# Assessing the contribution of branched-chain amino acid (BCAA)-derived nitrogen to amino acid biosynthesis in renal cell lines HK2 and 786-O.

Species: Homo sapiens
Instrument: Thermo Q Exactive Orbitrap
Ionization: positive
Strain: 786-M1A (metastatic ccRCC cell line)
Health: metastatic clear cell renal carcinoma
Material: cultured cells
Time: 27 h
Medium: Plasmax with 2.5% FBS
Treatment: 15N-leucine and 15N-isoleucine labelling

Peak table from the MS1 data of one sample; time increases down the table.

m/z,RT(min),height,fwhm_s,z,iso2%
95.060,2.79,1.0e5,8,-,-
114.127,2.79,1.0e5,12,-,-
150.112,2.81,4.6e5,25,-,-
220.092,2.81,1.1e5,9,-,-
350.985,2.81,9.5e4,8,-,-
145.985,2.83,4.3e5,227,-,-
220.081,2.83,4.1e5,14,-,-
220.158,2.83,1.6e5,10,-,-
406.221,2.83,8.4e4,10,-,-
315.157,2.83,8.4e4,30,-,-
206.102,2.83,8.4e4,13,-,-
184.096,2.85,8.4e5,17,-,-
220.132,2.85,4.0e5,17,-,-
246.113,2.85,3.6e5,17,-,-
220.207,2.85,2.5e5,16,-,-
242.086,2.85,2.1e5,17,-,-
220.096,2.85,1.8e5,10,-,-
159.062,2.85,1.7e5,8,-,-
323.180,2.85,1.5e5,14,-,-
144.927,2.85,1.4e5,12,-,-
310.328,2.85,1.0e5,26,-,-
250.987,2.85,9.8e4,12,-,-
432.067,2.85,9.5e4,30,-,-
91.053,2.85,9.4e4,22,-,-
164.091,2.85,8.2e4,9,-,-
191.048,2.87,8.6e5,16,-,-
324.090,2.87,8.5e5,16,1,-
221.115,2.87,5.5e5,16,-,-
453.186,2.87,3.3e5,18,-,-
242.089,2.87,1.5e5,17,-,-
232.250,2.87,1.4e5,9,-,-
85.027,2.87,1.4e5,12,-,-
98.022,2.87,1.1e5,16,-,-
283.174,2.87,8.5e4,12,-,-
134.027,2.89,9.3e5,17,-,-
429.216,2.89,6.7e5,27,1,-
258.073,2.89,5.1e5,18,-,-
461.209,2.89,4.1e5,12,-,-
233.151,2.89,3.3e5,9,-,-
323.094,2.89,2.8e5,14,-,-
173.080,2.89,2.6e5,16,-,-
405.198,2.89,2.4e5,84,-,-
243.096,2.89,1.1e5,20,-,-
370.045,2.89,1.1e5,13,-,-
98.984,2.91,7.0e5,29,-,-
264.081,2.91,3.3e5,16,-,-
346.072,2.91,2.3e5,18,-,-
90.055,2.91,2.2e5,13,-,-
86.096,2.91,1.7e5,16,-,-
138.066,2.91,1.7e5,130,-,-
236.072,2.91,1.6e5,19,-,-
91.054,2.91,9.6e4,23,-,-
129.077,2.91,8.7e4,29,-,-
146.165,2.94,7.7e5,47,-,-
220.108,2.94,7.4e5,16,-,-
305.123,2.94,6.5e5,18,1,-
309.325,2.94,4.3e5,22,-,-
220.103,2.94,3.7e5,16,-,-
102.091,2.94,3.6e5,89,-,-
132.065,2.94,2.4e5,20,-,-
85.027,2.94,1.7e5,4,-,-
304.073,2.94,1.5e5,18,-,-
241.203,2.94,1.3e5,43,-,-
220.076,2.94,1.1e5,16,-,-
109.101,2.94,1.1e5,22,-,-
220.177,2.94,1.1e5,128,-,-
192.051,2.94,8.4e4,10,-,-
274.164,2.96,2.9e5,14,-,-
208.117,2.96,2.1e5,13,-,-
89.071,2.98,1.6e5,45,-,-
145.097,2.98,9.1e4,26,-,-
388.252,2.98,8.1e4,5,-,-
254.159,3.00,1.0e5,14,-,-
214.098,3.03,1.2e5,43,-,-
171.076,3.03,1.1e5,21,-,-
349.328,3.03,8.1e4,18,-,-
245.094,3.05,9.3e5,17,1,-
187.057,3.05,4.1e5,17,-,-
198.087,3.05,3.8e5,17,-,-
247.143,3.05,1.2e5,11,-,-
230.138,3.05,1.0e5,23,-,-
147.065,3.05,9.6e4,13,-,-
227.084,3.05,9.1e4,9,-,-
188.127,3.05,8.2e4,24,-,-
122.060,3.05,8.1e4,31,-,-
172.133,3.07,1.5e5,17,-,-
267.076,3.09,2.4e5,16,-,-
276.179,3.11,5.0e5,13,1,-
165.075,3.11,4.4e5,16,-,-
182.102,3.11,4.2e5,17,-,-
212.084,3.11,1.1e5,43,-,-
122.081,3.11,1.1e5,23,-,-
269.100,3.13,9.1e5,12,1,-
139.017,3.13,5.2e5,203,-,-
348.325,3.13,2.8e5,27,-,-
200.091,3.13,1.1e5,18,-,-
146.081,3.13,1.1e5,21,-,-
193.094,3.13,9.8e4,41,-,-
316.187,3.13,9.4e4,22,-,-
212.105,3.16,1.1e5,12,-,-
348.988,3.16,1.0e5,30,-,-
200.200,3.16,9.3e4,33,-,-
147.983,3.18,2.0e5,98,-,-
281.294,3.20,3.1e5,31,-,-
162.075,3.20,2.7e5,23,-,-
144.065,3.20,1.4e5,23,-,-
112.050,3.20,1.4e5,17,-,-
202.921,3.20,1.1e5,31,-,-
120.065,3.20,8.3e4,14,-,-
114.055,3.22,1.7e5,10,-,-
180.044,3.24,1.8e5,99,-,-
345.086,3.26,4.7e5,20,1,-
234.917,3.26,3.5e5,54,-,-
168.945,3.26,2.1e5,35,-,-
274.909,3.26,1.8e5,35,-,-
169.033,3.26,1.3e5,9,-,-
137.058,3.31,3.5e5,12,-,-
260.148,3.31,2.3e5,17,1,-
96.044,3.31,9.9e4,10,-,-
126.066,3.31,9.7e4,15,-,-
138.054,3.31,8.8e4,13,-,-
226.068,3.31,8.7e4,9,-,-
141.065,3.33,2.2e5,23,-,-
277.198,3.33,1.0e5,29,-,-
340.880,3.33,8.9e4,22,-,-
186.075,3.33,8.8e4,9,-,-
114.052,3.35,2.1e5,13,-,-
114.032,3.35,1.3e5,6,-,-
115.123,3.35,8.6e4,30,-,-
268.892,3.35,8.4e4,21,-,-
114.061,3.37,7.5e5,9,-,-
98.984,3.37,5.9e5,9,-,-
218.127,3.37,3.0e5,14,-,-
174.991,3.37,2.0e5,200,-,-
538.161,3.37,1.4e5,112,-,-
218.152,3.37,1.1e5,14,-,-
218.102,3.37,8.6e4,32,-,-
114.061,3.39,6.4e5,14,-,-
114.099,3.39,3.5e5,15,-,-
114.060,3.39,2.7e5,17,-,-
289.046,3.39,1.1e5,8,-,-
177.074,3.41,6.0e5,15,1,-
152.022,3.41,3.5e5,14,-,-
176.091,3.41,1.5e5,66,-,-
199.180,3.41,1.0e5,74,-,-
158.030,3.41,9.5e4,8,-,-
80.049,3.41,8.0e4,34,-,-
97.991,3.44,2.3e5,200,-,-
217.014,3.44,2.1e5,13,-,-
219.136,3.44,2.0e5,13,-,-
86.071,3.44,1.9e5,12,-,-
442.062,3.44,1.5e5,13,-,-
213.184,3.44,1.1e5,39,-,-
137.045,3.44,1.1e5,15,-,-
388.253,3.44,8.9e4,19,-,-
219.012,3.44,8.8e4,8,-,-
325.153,3.46,3.6e5,22,1,-
352.197,3.46,2.9e5,18,-,-
228.122,3.46,2.4e5,13,-,-
440.065,3.46,2.0e5,12,-,-
155.092,3.46,1.8e5,13,-,-
114.078,3.48,5.2e5,9,-,-
237.195,3.48,1.1e5,43,-,-
333.176,3.48,8.5e4,14,-,-
144.138,3.50,1.8e5,17,-,-
114.100,3.50,1.8e5,11,-,-
114.074,3.50,1.7e5,10,-,-
158.117,3.50,1.4e5,26,-,-
129.127,3.50,1.0e5,9,-,-
100.112,3.52,1.1e6,42,-,-
229.154,3.52,3.8e5,14,-,-
320.294,3.52,2.4e5,35,-,-
105.953,3.52,1.5e5,71,-,-
275.257,3.52,1.4e5,138,-,-
288.110,3.52,1.2e5,14,-,-
147.114,3.52,1.2e5,13,-,-
137.068,3.52,9.0e4,6,-,-
302.131,3.52,8.9e4,8,-,-
98.984,3.54,5.6e5,5,-,-
208.063,3.54,1.0e5,12,-,-
307.142,3.54,8.8e4,19,-,-
209.153,3.54,8.4e4,61,-,-
556.440,3.56,1.4e5,61,-,-
112.120,3.56,1.2e5,78,-,-
235.168,3.56,8.5e4,45,-,-
166.077,3.58,2.0e5,13,-,-
300.289,3.58,9.4e4,9,-,-
120.075,3.58,8.2e4,9,-,-
139.050,3.60,1.1e5,8,-,-
166.072,3.60,8.7e4,13,-,-
131.049,3.63,3.5e5,6,-,-
237.086,3.63,1.8e5,10,-,-
316.013,3.63,1.5e5,15,-,-
212.086,3.63,1.3e5,22,-,-
160.096,3.63,9.8e4,24,-,-
91.054,3.63,9.7e4,18,-,-
263.109,3.63,9.2e4,13,-,-
76.039,3.63,9.2e4,14,-,-
276.179,3.65,4.8e5,18,-,-
210.049,3.65,4.8e5,13,-,-
118.065,3.65,4.7e5,13,1,10
144.080,3.65,3.7e5,12,-,-
190.086,3.65,3.5e5,13,-,-
149.059,3.65,3.2e5,13,-,-
250.042,3.65,3.0e5,15,-,-
118.049,3.65,2.7e5,19,-,-
167.083,3.65,1.7e5,14,-,-
492.085,3.65,1.5e5,13,-,-
315.157,3.65,1.5e5,21,-,-
158.092,3.65,1.5e5,12,-,-
445.163,3.65,1.4e5,12,-,-
421.136,3.65,1.2e5,12,-,-
265.138,3.65,1.2e5,15,-,-
303.121,3.65,9.1e4,8,-,-
356.006,3.65,8.8e4,19,-,-
188.128,3.65,8.4e4,29,-,-
174.112,3.65,8.2e4,10,-,-
452.299,3.65,8.2e4,9,-,-
100.039,3.65,8.2e4,9,-,-
207.112,3.67,8.5e5,13,1,-
227.138,3.67,3.3e5,31,-,-
107.049,3.67,2.0e5,13,-,-
262.123,3.67,1.3e5,37,-,-
494.082,3.67,1.2e5,13,-,-
236.072,3.69,2.5e5,21,-,-
281.139,3.69,2.0e5,10,-,-
101.107,3.69,1.6e5,60,-,-
404.216,3.69,1.6e5,10,-,-
397.109,3.69,1.4e5,12,-,-
212.105,3.69,1.3e5,23,-,-
166.144,3.69,1.3e5,10,-,-
215.093,3.69,1.0e5,24,-,-
166.074,3.69,9.1e4,8,-,-
98.984,3.71,6.1e5,19,-,-
228.097,3.71,5.0e5,22,-,-
137.081,3.71,2.7e5,12,-,-
246.133,3.71,1.1e5,22,-,-
195.048,3.71,8.8e4,8,-,-
159.062,3.73,6.3e5,15,-,-
88.075,3.73,5.6e5,21,-,-
215.077,3.73,1.2e5,15,-,-
145.097,3.73,1.1e5,42,-,-
342.201,3.75,9.4e4,21,-,-
253.128,3.75,9.2e4,21,-,-
139.097,3.78,3.1e5,14,-,-
198.087,3.78,2.0e5,18,-,-
212.104,3.78,1.2e5,40,-,-
122.081,3.78,9.7e4,22,-,-
270.180,3.78,8.1e4,15,-,-
112.112,3.82,6.4e5,12,1,-
116.107,3.82,8.7e4,35,-,-
145.979,3.84,8.5e4,59,-,-
130.049,3.86,1.1e6,20,-,-
146.081,3.86,1.0e5,26,-,-
432.067,3.86,8.3e4,42,-,-
171.076,3.88,1.9e5,17,-,-
104.107,3.88,1.3e5,6,-,-
274.909,3.88,1.1e5,21,-,-
139.050,3.88,1.0e5,17,-,-
128.953,3.90,1.0e6,89,-,-
187.107,3.90,2.1e5,29,-,-
217.117,3.90,1.7e5,33,-,-
137.045,3.90,1.0e5,14,-,-
159.027,3.90,9.7e4,14,-,-
219.097,3.93,1.7e5,19,-,-
201.123,3.93,1.6e5,35,-,-
133.104,3.97,1.9e5,9,-,-
187.999,3.97,1.1e5,38,-,-
205.119,3.97,8.2e4,14,-,-
348.988,3.99,1.3e5,17,-,-
430.070,3.99,8.5e4,27,-,-
310.234,4.01,3.6e5,136,1,-
309.202,4.01,2.8e5,26,1,-
121.072,4.01,1.6e5,9,-,-
148.096,4.01,1.3e5,24,-,-
350.986,4.01,1.1e5,14,-,-
316.187,4.01,1.0e5,31,-,-
112.050,4.03,8.7e5,17,-,-
86.096,4.03,7.1e5,6,-,-
102.066,4.03,2.6e5,13,-,-
117.102,4.03,8.2e4,14,-,-
250.079,4.05,2.2e5,15,-,-
204.149,4.05,1.5e5,17,-,-
113.047,4.05,9.0e4,13,-,-
88.075,4.08,7.3e5,22,-,-
405.198,4.08,2.8e5,128,1,-
141.091,4.08,1.1e5,24,-,-
164.091,4.08,8.4e4,35,-,-
205.119,4.12,2.4e5,20,-,-
133.092,4.12,1.8e5,17,-,-
141.065,4.12,1.6e5,24,-,-
132.117,4.12,9.8e4,15,-,-
173.128,4.14,4.0e5,20,-,-
461.095,4.14,2.1e5,18,-,-
228.268,4.14,1.1e5,61,-,-
133.116,4.14,1.0e5,19,-,-
211.068,4.14,8.6e4,14,-,-
322.153,4.14,8.3e4,10,-,-
133.093,4.16,2.9e5,15,-,-
189.086,4.16,2.2e5,20,-,-
133.082,4.16,1.6e5,14,-,-
462.145,4.16,8.7e4,45,-,-
370.232,4.18,2.7e5,14,-,-
158.173,4.18,8.2e4,20,-,-
204.154,4.20,4.4e5,22,-,-
204.094,4.20,3.6e5,10,-,-
129.102,4.20,3.3e5,13,-,-
371.229,4.20,3.2e5,15,-,-
148.060,4.20,2.1e5,19,-,-
204.041,4.20,1.8e5,5,-,-
204.087,4.20,1.6e5,13,-,-
85.027,4.20,1.4e5,13,-,-
212.127,4.20,1.2e5,20,-,-
174.125,4.23,6.7e5,17,1,-
204.109,4.23,3.5e5,18,-,-
191.110,4.23,2.4e5,23,-,-
459.098,4.23,2.4e5,23,-,-
204.201,4.23,2.2e5,13,-,-
419.312,4.23,2.0e5,41,1,-
177.062,4.23,2.0e5,18,-,-
204.137,4.23,1.8e5,26,-,-
212.058,4.23,1.8e5,14,-,-
164.066,4.23,1.1e5,6,-,-
179.048,4.23,9.7e4,35,-,-
98.984,4.25,5.8e5,17,-,-
131.047,4.25,2.6e5,15,-,-
118.073,4.25,2.5e5,9,-,-
133.094,4.25,2.3e5,8,-,-
212.084,4.25,1.9e5,14,-,-
246.132,4.25,1.1e5,6,-,-
100.112,4.27,9.6e5,22,-,-
145.049,4.27,4.3e5,18,-,-
217.055,4.27,2.7e5,20,-,-
85.028,4.27,1.9e5,9,-,-
84.063,4.27,1.6e5,23,-,-
171.076,4.27,1.4e5,15,-,-
458.101,4.27,1.3e5,8,-,-
283.026,4.27,1.2e5,20,-,-
106.050,4.27,9.9e4,14,-,-
102.055,4.27,8.8e4,11,-,-
205.120,4.29,4.5e5,17,-,-
335.156,4.29,2.9e5,151,-,-
106.086,4.29,2.5e5,32,-,-
372.232,4.29,1.2e5,10,-,-
212.063,4.29,1.0e5,17,-,-
98.096,4.29,1.0e5,15,-,-
116.070,4.31,3.8e5,18,-,-
204.150,4.31,3.4e5,11,-,-
144.101,4.31,2.4e5,35,-,-
103.955,4.33,2.6e5,190,-,-
204.203,4.33,2.3e5,8,-,-
85.027,4.33,2.2e5,14,-,-
302.146,4.33,1.2e5,9,-,-
204.143,4.33,1.0e5,9,-,-
204.162,4.33,1.0e5,11,-,-
204.094,4.35,3.6e5,8,-,-
99.055,4.35,2.3e5,266,-,-
204.103,4.35,1.2e5,20,-,-
209.091,4.35,1.1e5,15,-,-
139.049,4.35,8.4e4,8,-,-
118.072,4.38,1.0e6,5,-,-
191.127,4.38,1.0e5,15,-,-
98.984,4.40,6.2e5,19,-,-
200.200,4.40,1.3e5,5,-,-
137.079,4.40,1.1e5,13,-,-
133.105,4.42,8.9e5,9,-,-
118.122,4.42,4.3e5,5,-,-
118.094,4.42,3.4e5,21,-,-
140.068,4.42,2.2e5,19,-,-
216.058,4.42,1.6e5,23,-,-
118.089,4.44,1.1e6,18,-,-
118.091,4.44,8.6e5,14,-,-
118.099,4.44,8.5e5,10,-,-
118.051,4.44,5.3e5,12,-,-
235.164,4.44,2.8e5,13,-,-
101.115,4.44,1.4e5,12,-,-
221.138,4.44,1.3e5,18,-,-
288.191,4.44,1.3e5,9,-,-
123.040,4.44,1.2e5,14,-,-
125.096,4.44,1.0e5,10,-,-
176.139,4.46,1.7e5,10,-,-
168.945,4.46,1.4e5,8,-,-
328.331,4.46,1.4e5,21,-,-
197.153,4.46,1.0e5,6,-,-
236.112,4.48,1.7e5,106,-,-
612.180,4.48,1.1e5,13,-,-
460.098,4.50,1.9e5,15,-,-
338.265,4.50,1.3e5,9,-,-
133.085,4.50,1.1e5,9,-,-
102.074,4.50,1.1e5,12,-,-
118.079,4.52,5.1e5,8,-,-
118.052,4.52,3.9e5,15,-,-
118.049,4.52,3.3e5,11,-,-
458.101,4.52,2.0e5,14,-,-
257.148,4.52,1.9e5,26,-,-
151.111,4.52,1.1e5,15,-,-
141.091,4.52,1.1e5,72,-,-
118.073,4.55,9.8e5,10,-,-
123.055,4.55,7.6e5,24,-,-
118.121,4.55,5.9e5,13,-,-
